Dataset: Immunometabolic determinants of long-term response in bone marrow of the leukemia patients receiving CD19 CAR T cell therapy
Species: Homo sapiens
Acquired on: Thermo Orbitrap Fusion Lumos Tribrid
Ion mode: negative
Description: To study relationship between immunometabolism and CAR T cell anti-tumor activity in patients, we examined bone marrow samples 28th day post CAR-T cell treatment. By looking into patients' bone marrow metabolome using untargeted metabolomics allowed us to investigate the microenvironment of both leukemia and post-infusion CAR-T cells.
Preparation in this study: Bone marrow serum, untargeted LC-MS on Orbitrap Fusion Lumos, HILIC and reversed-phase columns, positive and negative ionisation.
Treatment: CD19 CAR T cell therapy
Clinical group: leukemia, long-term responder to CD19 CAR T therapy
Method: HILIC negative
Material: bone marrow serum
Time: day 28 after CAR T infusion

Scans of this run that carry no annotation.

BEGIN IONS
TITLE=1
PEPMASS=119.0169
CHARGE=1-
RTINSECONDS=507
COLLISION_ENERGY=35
59.013 100
END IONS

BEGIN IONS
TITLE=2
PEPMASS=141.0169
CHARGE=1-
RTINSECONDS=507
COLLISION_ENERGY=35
59.013 100
END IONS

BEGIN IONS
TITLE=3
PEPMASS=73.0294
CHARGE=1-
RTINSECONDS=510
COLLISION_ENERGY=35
41.000 10
41.261 8
44.998 14
52.846 9
55.886 8
61.611 8
61.624 7
63.524 9
65.522 10
67.487 8
73.029 100
END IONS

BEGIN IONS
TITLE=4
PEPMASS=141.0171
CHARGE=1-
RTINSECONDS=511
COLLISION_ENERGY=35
59.013 100
END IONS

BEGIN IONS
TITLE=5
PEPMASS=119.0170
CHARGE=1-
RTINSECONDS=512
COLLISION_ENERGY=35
59.013 100
END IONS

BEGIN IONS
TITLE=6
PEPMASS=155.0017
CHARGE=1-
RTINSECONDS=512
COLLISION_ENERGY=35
59.013 100
END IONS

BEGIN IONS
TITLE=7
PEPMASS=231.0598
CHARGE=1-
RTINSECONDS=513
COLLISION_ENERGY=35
74.024 50
104.035 100
END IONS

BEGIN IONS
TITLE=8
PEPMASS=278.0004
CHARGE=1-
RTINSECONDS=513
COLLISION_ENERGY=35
61.988 2
74.024 33
104.035 100
END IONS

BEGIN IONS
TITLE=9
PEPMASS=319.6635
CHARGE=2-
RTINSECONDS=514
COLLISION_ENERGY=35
71.013 4
74.024 77
75.008 28
84.045 2
85.029 22
87.008 2
99.008 2
104.035 42
109.040 4
113.024 13
116.011 3
127.051 18
128.035 5
145.061 97
146.065 6
178.296 3
196.994 3
319.663 100
464.302 15
465.306 2
END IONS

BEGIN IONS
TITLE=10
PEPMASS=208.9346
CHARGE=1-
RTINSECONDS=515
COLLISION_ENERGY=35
57.916 3
59.014 5
68.035 3
68.995 100
74.025 4
92.895 3
104.035 3
112.985 18
118.064 3
167.138 3
END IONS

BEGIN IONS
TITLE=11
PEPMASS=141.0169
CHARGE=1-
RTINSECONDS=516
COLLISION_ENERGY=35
59.013 100
END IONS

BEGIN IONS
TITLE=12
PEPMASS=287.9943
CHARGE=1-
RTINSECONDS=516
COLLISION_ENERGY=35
59.013 100
68.995 4
112.985 4
143.951 3
END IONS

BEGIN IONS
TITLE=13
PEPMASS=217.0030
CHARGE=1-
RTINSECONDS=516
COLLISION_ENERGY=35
59.013 100
61.988 3
174.992 6
END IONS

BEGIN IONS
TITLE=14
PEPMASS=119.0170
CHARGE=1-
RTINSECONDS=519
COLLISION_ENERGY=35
59.013 100
END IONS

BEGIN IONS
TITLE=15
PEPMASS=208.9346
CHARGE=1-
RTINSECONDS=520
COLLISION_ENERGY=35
59.014 5
60.001 3
68.995 100
92.995 3
112.985 23
133.914 3
154.946 4
183.153 2
END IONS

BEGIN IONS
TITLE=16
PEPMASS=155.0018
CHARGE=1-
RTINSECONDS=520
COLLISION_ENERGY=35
59.013 100
END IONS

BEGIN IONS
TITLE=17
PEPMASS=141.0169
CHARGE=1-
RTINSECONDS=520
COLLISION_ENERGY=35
59.013 100
END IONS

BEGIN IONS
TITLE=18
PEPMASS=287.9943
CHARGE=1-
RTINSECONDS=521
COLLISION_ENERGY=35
59.013 100
68.995 4
112.985 4
143.951 3
END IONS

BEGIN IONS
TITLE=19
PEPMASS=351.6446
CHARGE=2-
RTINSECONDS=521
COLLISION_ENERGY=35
71.013 1
74.024 29
75.008 8
85.029 6
87.008 1
96.960 9
113.024 4
178.300 1
263.628 7
264.129 1
302.660 2
311.666 52
312.167 11
351.644 100
448.307 5
453.232 2
549.307 3
END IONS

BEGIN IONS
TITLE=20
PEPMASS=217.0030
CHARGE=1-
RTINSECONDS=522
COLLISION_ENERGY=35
59.013 100
174.992 5
END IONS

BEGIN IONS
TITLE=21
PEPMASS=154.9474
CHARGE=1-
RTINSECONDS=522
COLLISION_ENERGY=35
59.013 100
154.947 2
END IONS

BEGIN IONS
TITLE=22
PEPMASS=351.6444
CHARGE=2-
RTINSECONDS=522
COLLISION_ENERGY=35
71.014 2
72.993 2
74.024 44
75.008 10
75.028 2
85.029 10
96.960 14
99.008 2
113.024 8
149.596 2
149.608 2
149.618 2
149.630 3
149.641 2
172.958 2
221.154 6
232.923 3
235.121 8
252.915 4
254.906 4
263.627 8
264.128 4
264.627 2
270.925 6
292.891 5
302.659 2
303.161 2
311.665 63
312.167 33
312.668 8
351.643 100
430.298 2
448.305 9
449.310 2
549.305 3
553.461 2
END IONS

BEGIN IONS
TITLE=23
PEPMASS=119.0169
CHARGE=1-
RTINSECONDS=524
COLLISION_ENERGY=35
59.013 100
END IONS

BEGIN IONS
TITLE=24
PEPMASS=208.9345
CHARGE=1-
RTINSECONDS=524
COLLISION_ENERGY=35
58.946 3
59.013 10
63.024 3
65.925 3
68.995 100
83.935 3
85.988 3
112.985 27
END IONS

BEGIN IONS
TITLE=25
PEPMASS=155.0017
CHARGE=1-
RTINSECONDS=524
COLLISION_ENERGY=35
59.013 100
END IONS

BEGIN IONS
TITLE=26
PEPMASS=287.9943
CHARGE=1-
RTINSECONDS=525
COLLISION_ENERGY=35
59.013 100
68.995 6
112.985 5
143.951 3
END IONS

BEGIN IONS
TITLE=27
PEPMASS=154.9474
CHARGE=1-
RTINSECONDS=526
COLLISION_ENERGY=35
59.013 100
154.947 3
END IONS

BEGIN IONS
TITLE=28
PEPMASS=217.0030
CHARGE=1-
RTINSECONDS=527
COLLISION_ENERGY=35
59.013 100
174.992 6
END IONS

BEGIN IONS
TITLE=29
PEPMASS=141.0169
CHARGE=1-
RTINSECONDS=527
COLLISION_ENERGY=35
59.013 100
END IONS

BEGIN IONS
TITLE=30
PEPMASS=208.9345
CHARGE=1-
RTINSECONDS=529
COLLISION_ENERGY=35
41.019 3
46.973 4
51.994 4
59.014 6
68.995 100
71.010 3
92.996 4
95.055 3
97.066 5
98.893 3
108.147 3
112.985 35
155.889 4
END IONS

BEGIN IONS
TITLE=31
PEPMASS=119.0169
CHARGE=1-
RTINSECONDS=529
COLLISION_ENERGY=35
59.013 100
END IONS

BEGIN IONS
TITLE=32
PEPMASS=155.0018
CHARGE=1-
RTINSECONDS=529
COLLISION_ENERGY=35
59.013 100
END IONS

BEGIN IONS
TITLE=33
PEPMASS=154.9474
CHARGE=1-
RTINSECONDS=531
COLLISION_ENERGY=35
59.013 100
93.045 3
154.947 2
END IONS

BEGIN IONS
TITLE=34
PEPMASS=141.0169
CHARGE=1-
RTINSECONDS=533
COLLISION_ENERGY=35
59.013 100
END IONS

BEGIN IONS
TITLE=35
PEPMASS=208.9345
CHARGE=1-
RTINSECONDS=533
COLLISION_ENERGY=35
52.064 3
59.014 5
68.031 2
68.995 100
82.058 2
97.065 3
112.985 25
END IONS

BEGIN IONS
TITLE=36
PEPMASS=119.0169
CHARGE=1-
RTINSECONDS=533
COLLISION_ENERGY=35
59.013 100
END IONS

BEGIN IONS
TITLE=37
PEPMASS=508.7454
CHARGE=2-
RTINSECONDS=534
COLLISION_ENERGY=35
96.009 29
98.024 2
113.035 24
127.051 2
128.035 2
131.082 16
156.077 2
173.104 13
184.072 3
241.093 8
255.619 6
269.164 3
276.630 12
330.182 2
377.695 4
398.673 3
442.717 5
451.230 3
470.214 7
470.716 2
482.716 2
491.225 41
491.727 14
499.738 93
500.239 31
500.739 3
508.743 100
512.247 3
554.268 9
END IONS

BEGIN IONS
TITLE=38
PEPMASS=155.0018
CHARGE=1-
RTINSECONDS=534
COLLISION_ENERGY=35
59.013 100
94.049 2
END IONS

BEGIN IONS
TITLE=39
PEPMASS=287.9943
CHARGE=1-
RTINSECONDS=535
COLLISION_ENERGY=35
59.013 100
112.985 3
143.951 3
203.972 3
END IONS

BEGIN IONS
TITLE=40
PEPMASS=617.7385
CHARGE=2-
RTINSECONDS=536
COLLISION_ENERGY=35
96.009 2
113.035 1
127.051 5
128.035 4
137.072 3
147.045 1
164.071 5
166.062 2
167.046 4
178.296 2
184.072 6
185.056 1
186.056 1
194.093 1
238.083 2
256.093 1
265.130 19
283.140 28
284.144 1
311.140 1
368.161 1
380.157 1
397.183 12
435.203 1
479.193 12
494.200 2
590.225 2
599.725 2
608.235 4
608.731 23
609.229 9
617.736 100
626.245 1
706.235 2
723.262 3
820.278 3
END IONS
